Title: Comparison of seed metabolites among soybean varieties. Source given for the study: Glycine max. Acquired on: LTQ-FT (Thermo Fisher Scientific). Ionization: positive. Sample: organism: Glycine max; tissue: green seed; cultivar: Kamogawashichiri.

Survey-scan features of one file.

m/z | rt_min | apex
266.233 | 0.39 | 2.2e3
198.185 | 0.53 | 9.9e2
1124.708 | 0.53 | 9.6e2
381.035 | 0.58 | 1.4e3
608.775 | 0.71 | 9.2e2
267.236 | 0.71 | 8.6e2
563.331 | 0.71 | 8.4e2
980.188 | 0.76 | 9.4e2
266.234 | 0.81 | 2.1e3
1148.763 | 0.81 | 1.0e3
810.396 | 0.85 | 1.6e3
380.022 | 0.85 | 9.9e2
379.039 | 0.90 | 2.6e3
1119.777 | 0.90 | 1.5e3
1141.661 | 0.90 | 9.3e2
294.264 | 0.90 | 8.8e2
266.223 | 0.99 | 9.0e2
376.019 | 1.04 | 1.8e3
381.036 | 1.04 | 1.3e3
607.265 | 1.04 | 9.7e2
377.043 | 1.09 | 9.5e2
378.016 | 1.32 | 1.3e3
376.019 | 1.52 | 1.4e3
235.181 | 1.58 | 6.5e3
391.288 | 1.58 | 1.3e3
198.185 | 1.63 | 8.8e2
236.184 | 1.77 | 1.0e3
609.268 | 1.82 | 1.2e3
378.016 | 2.02 | 1.2e3
266.233 | 2.19 | 9.7e2
376.019 | 2.39 | 1.2e3
235.180 | 2.44 | 6.7e3
378.016 | 2.49 | 1.2e3
249.206 | 2.61 | 1.0e3
236.184 | 2.66 | 1.1e3
810.898 | 2.70 | 1.0e3
376.019 | 2.75 | 1.2e3
236.184 | 3.22 | 1.2e3
378.016 | 3.22 | 1.2e3
379.039 | 3.27 | 1.7e3
1119.776 | 3.27 | 1.2e3
540.948 | 3.27 | 9.8e2
551.854 | 3.32 | 1.6e3
376.019 | 3.32 | 1.2e3
380.032 | 3.37 | 5.0e3
609.268 | 3.37 | 1.1e3
249.206 | 3.37 | 9.6e2
810.396 | 3.41 | 1.3e3
540.613 | 3.57 | 1.3e3
405.197 | 3.63 | 8.4e2
235.180 | 3.83 | 5.6e3
540.947 | 3.94 | 1.3e3
378.016 | 3.99 | 1.2e3
810.898 | 4.15 | 1.1e3
551.352 | 4.20 | 2.1e3
810.393 | 4.36 | 1.2e3
551.854 | 4.41 | 1.4e3
540.947 | 4.41 | 1.2e3
235.180 | 4.57 | 6.2e3
1119.696 | 4.57 | 1.4e3
436.343 | 4.57 | 8.5e2
235.177 | 4.62 | 1.1e3
562.850 | 4.76 | 1.4e3
192.061 | 4.87 | 5.5e3
266.016 | 4.91 | 8.3e3
197.042 | 4.91 | 8.3e3
265.006 | 4.91 | 4.1e3
265.010 | 4.91 | 3.9e3
192.057 | 4.91 | 1.8e3
265.018 | 4.94 | 5.7e3
423.955 | 4.94 | 5.1e3
562.326 | 4.94 | 2.5e3
192.059 | 4.94 | 2.0e3
562.314 | 4.94 | 1.9e3
242.000 | 4.97 | 3.1e3
241.999 | 4.97 | 3.1e3
265.020 | 4.97 | 2.9e3
609.266 | 4.97 | 2.0e3
192.064 | 5.01 | 3.4e3
563.333 | 5.11 | 2.4e3
562.850 | 5.11 | 1.1e3
1118.728 | 5.19 | 5.0e3
811.921 | 5.19 | 1.4e3
609.242 | 5.19 | 9.7e2
378.044 | 5.19 | 8.5e2
235.181 | 5.24 | 4.8e3
810.370 | 5.24 | 1.4e3
376.044 | 5.24 | 1.3e3
609.228 | 5.24 | 1.1e3
810.441 | 5.24 | 8.6e2
391.285 | 5.29 | 2.1e3
1101.746 | 5.29 | 2.0e3
1139.615 | 5.47 | 5.3e3
287.162 | 5.47 | 3.1e3
569.827 | 5.47 | 1.9e3
429.241 | 5.47 | 1.8e3
569.805 | 5.47 | 1.3e3
206.886 | 5.51 | 5.8e3
1139.701 | 5.51 | 4.7e3
374.798 | 5.51 | 2.4e3
